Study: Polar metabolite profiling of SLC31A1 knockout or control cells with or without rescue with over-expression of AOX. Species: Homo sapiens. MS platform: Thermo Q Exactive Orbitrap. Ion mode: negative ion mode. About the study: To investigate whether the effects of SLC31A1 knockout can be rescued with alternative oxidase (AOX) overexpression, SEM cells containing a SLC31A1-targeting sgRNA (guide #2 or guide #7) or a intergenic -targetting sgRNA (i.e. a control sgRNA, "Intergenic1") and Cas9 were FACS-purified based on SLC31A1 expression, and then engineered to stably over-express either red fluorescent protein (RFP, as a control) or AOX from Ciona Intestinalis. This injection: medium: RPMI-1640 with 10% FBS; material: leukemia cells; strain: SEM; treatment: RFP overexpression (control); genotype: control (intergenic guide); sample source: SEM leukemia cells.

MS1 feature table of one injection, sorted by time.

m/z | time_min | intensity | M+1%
182.038 | 2.15 | 1.0e5 | -
130.096 | 2.15 | 8.5e4 | -
129.092 | 2.17 | 9.2e5 | -
295.898 | 2.17 | 1.4e5 | -
423.027 | 2.17 | 1.2e5 | -
71.890 | 2.17 | 1.2e5 | -
130.931 | 2.17 | 9.2e4 | -
807.600 | 2.17 | 8.3e4 | -
561.970 | 2.17 | 7.0e4 | -
179.000 | 2.20 | 2.3e5 | -
178.983 | 2.20 | 2.0e5 | -
149.000 | 2.20 | 2.0e5 | -
148.988 | 2.20 | 1.6e5 | -
226.181 | 2.20 | 1.2e5 | -
148.945 | 2.20 | 1.1e5 | -
130.051 | 2.20 | 8.7e4 | -
153.023 | 2.20 | 7.9e4 | -
151.001 | 2.20 | 7.7e4 | -
148.988 | 2.22 | 2.6e5 | -
135.030 | 2.22 | 1.8e5 | -
228.161 | 2.22 | 1.3e5 | -
163.077 | 2.22 | 9.5e4 | -
570.041 | 2.22 | 9.4e4 | -
149.072 | 2.22 | 9.0e4 | -
130.017 | 2.22 | 7.7e4 | -
449.048 | 2.22 | 7.3e4 | -
235.036 | 2.22 | 7.0e4 | -
222.972 | 2.24 | 6.9e4 | -
126.996 | 2.25 | 7.2e5 | -
182.046 | 2.25 | 3.6e5 | -
156.989 | 2.25 | 3.5e5 | -
197.013 | 2.25 | 3.4e5 | -
112.986 | 2.25 | 1.9e5 | -
141.983 | 2.25 | 1.8e5 | -
547.077 | 2.25 | 9.3e4 | 22
320.089 | 2.25 | 9.3e4 | -
277.029 | 2.25 | 8.9e4 | -
236.002 | 2.25 | 8.3e4 | -
199.009 | 2.25 | 8.3e4 | -
138.056 | 2.25 | 7.4e4 | -
199.976 | 2.27 | 1.2e6 | 9
125.988 | 2.27 | 1.0e6 | -
127.985 | 2.27 | 3.4e5 | -
179.000 | 2.27 | 3.1e5 | -
128.993 | 2.27 | 2.3e5 | -
148.946 | 2.27 | 1.7e5 | -
183.103 | 2.27 | 1.2e5 | -
129.056 | 2.30 | 7.4e5 | -
177.031 | 2.30 | 4.8e5 | -
135.061 | 2.30 | 3.4e5 | -
259.034 | 2.30 | 1.8e5 | -
150.044 | 2.30 | 1.7e5 | -
253.047 | 2.30 | 1.6e5 | -
477.036 | 2.30 | 1.6e5 | -
158.986 | 2.30 | 1.2e5 | -
229.023 | 2.30 | 1.1e5 | -
421.018 | 2.30 | 9.2e4 | -
209.003 | 2.30 | 8.7e4 | -
163.985 | 2.30 | 8.5e4 | -
244.986 | 2.30 | 8.0e4 | -
140.035 | 2.30 | 8.0e4 | -
661.058 | 2.32 | 6.3e5 | 38
475.111 | 2.32 | 5.9e5 | 30
497.093 | 2.32 | 1.5e5 | 35
526.165 | 2.32 | 9.1e4 | -
334.050 | 2.32 | 8.1e4 | -
149.036 | 2.32 | 1.5e6 | -
136.054 | 2.32 | 5.5e5 | -
107.061 | 2.32 | 3.8e5 | -
133.041 | 2.32 | 3.6e5 | -
137.025 | 2.32 | 2.5e5 | -
123.010 | 2.32 | 2.1e5 | -
385.035 | 2.32 | 1.7e5 | -
122.025 | 2.32 | 1.6e5 | -
157.087 | 2.32 | 1.5e5 | -
167.046 | 2.32 | 1.3e5 | -
109.041 | 2.32 | 1.2e5 | -
117.046 | 2.32 | 1.2e5 | -
134.049 | 2.32 | 1.2e5 | -
95.025 | 2.32 | 8.8e4 | -
121.998 | 2.32 | 8.4e4 | -
728.564 | 2.32 | 7.6e4 | -
272.050 | 2.32 | 7.4e4 | -
112.040 | 2.32 | 7.3e4 | -
154.963 | 2.32 | 7.3e4 | -
381.981 | 2.35 | 1.8e5 | -
139.023 | 2.35 | 1.5e5 | -
180.999 | 2.35 | 1.2e5 | -
150.998 | 2.35 | 1.1e5 | -
115.004 | 2.35 | 7.4e4 | -
194.006 | 2.35 | 7.1e4 | -
122.991 | 2.35 | 7.1e4 | -
179.055 | 2.37 | 1.6e5 | -
149.041 | 2.37 | 1.4e5 | -
173.119 | 2.37 | 1.1e5 | -
347.018 | 2.37 | 9.4e4 | -
419.003 | 2.37 | 8.7e4 | -
483.023 | 2.40 | 2.2e5 | -
257.981 | 2.40 | 1.2e5 | -
147.030 | 2.40 | 8.3e4 | -
147.057 | 2.42 | 4.1e5 | -
380.056 | 2.42 | 3.2e5 | 23
149.000 | 2.42 | 2.9e5 | -
178.999 | 2.42 | 2.8e5 | -
185.119 | 2.42 | 7.9e4 | -
136.994 | 2.45 | 7.6e5 | -
123.010 | 2.45 | 2.2e5 | -
151.001 | 2.45 | 1.4e5 | -
469.957 | 2.45 | 1.1e5 | -
149.072 | 2.45 | 1.0e5 | -
182.010 | 2.45 | 8.5e4 | -
185.082 | 2.45 | 7.9e4 | -
163.077 | 2.45 | 6.9e4 | -
118.030 | 2.47 | 2.1e5 | -
155.000 | 2.47 | 2.0e5 | -
163.985 | 2.47 | 1.3e5 | -
173.018 | 2.47 | 1.2e5 | -
413.943 | 2.47 | 8.8e4 | -
225.981 | 2.47 | 7.8e4 | -
151.040 | 2.47 | 7.5e4 | -
126.012 | 2.50 | 6.0e5 | -
179.992 | 2.50 | 4.0e5 | -
128.009 | 2.50 | 2.0e5 | -
173.002 | 2.50 | 1.2e5 | -
447.004 | 2.50 | 9.6e4 | -
261.937 | 2.52 | 5.1e5 | 17
171.999 | 2.52 | 1.4e6 | -
179.001 | 2.52 | 4.2e5 | -
468.954 | 2.52 | 4.0e5 | -
171.005 | 2.52 | 3.4e5 | -
192.067 | 2.52 | 1.5e5 | -
185.112 | 2.52 | 8.7e4 | -
147.066 | 2.52 | 7.0e4 | -
448.967 | 2.54 | 1.1e6 | -
224.978 | 2.54 | 6.0e5 | -
149.001 | 2.55 | 3.7e5 | -
148.988 | 2.55 | 3.2e5 | -
93.035 | 2.55 | 1.9e5 | -
135.051 | 2.55 | 1.5e5 | -
83.014 | 2.57 | 4.9e5 | -
179.057 | 2.57 | 1.9e5 | -
310.003 | 2.57 | 1.0e5 | -
84.009 | 2.57 | 1.0e5 | -
522.083 | 2.57 | 9.7e4 | -
147.030 | 2.57 | 9.1e4 | -
135.015 | 2.57 | 8.8e4 | -
200.998 | 2.57 | 8.2e4 | -
588.052 | 2.57 | 7.8e4 | -
145.014 | 2.57 | 7.8e4 | -
247.073 | 2.57 | 6.9e4 | -
364.062 | 2.60 | 9.2e5 | -
122.003 | 2.60 | 7.7e5 | -
163.052 | 2.60 | 2.7e5 | -
183.078 | 2.60 | 1.9e5 | -
135.051 | 2.60 | 1.8e5 | -
806.597 | 2.60 | 8.3e4 | -
178.984 | 2.62 | 4.3e5 | -
96.977 | 2.62 | 1.1e5 | -
135.046 | 2.62 | 7.2e4 | -
184.062 | 2.62 | 7.1e4 | -
192.013 | 2.65 | 1.3e5 | -
297.026 | 2.65 | 1.0e5 | -
169.087 | 2.65 | 8.0e4 | -
185.155 | 2.65 | 7.1e4 | -
122.044 | 2.65 | 7.0e4 | -
167.989 | 2.65 | 7.0e4 | -
122.995 | 2.67 | 7.9e5 | -
149.994 | 2.67 | 3.9e5 | -
847.008 | 2.67 | 3.2e5 | -
349.009 | 2.67 | 2.5e5 | -
425.995 | 2.67 | 2.4e5 | -
381.013 | 2.67 | 2.3e5 | -
144.030 | 2.67 | 2.3e5 | -
365.065 | 2.67 | 2.2e5 | -
347.035 | 2.67 | 1.8e5 | -
181.062 | 2.67 | 1.6e5 | -
130.017 | 2.67 | 1.5e5 | -
151.001 | 2.67 | 1.5e5 | -
71.890 | 2.67 | 1.2e5 | -
243.016 | 2.67 | 1.0e5 | -
150.998 | 2.67 | 1.0e5 | -
163.077 | 2.67 | 8.7e4 | -
442.933 | 2.67 | 8.1e4 | -
194.007 | 2.67 | 8.1e4 | -
336.019 | 2.67 | 7.4e4 | -
244.009 | 2.67 | 7.0e4 | -
339.030 | 2.70 | 2.5e5 | -
335.018 | 2.70 | 2.4e5 | -
885.556 | 2.70 | 2.3e5 | -
149.042 | 2.70 | 1.9e5 | -
148.946 | 2.70 | 1.9e5 | -
870.592 | 2.70 | 1.2e5 | -
668.970 | 2.70 | 1.1e5 | 36
119.025 | 2.70 | 7.9e4 | -
243.180 | 2.70 | 7.6e4 | -
224.003 | 2.70 | 7.4e4 | -
661.058 | 2.72 | 2.7e5 | 38
332.006 | 2.72 | 2.5e5 | -
149.036 | 2.72 | 6.2e5 | -
101.061 | 2.72 | 5.0e5 | -
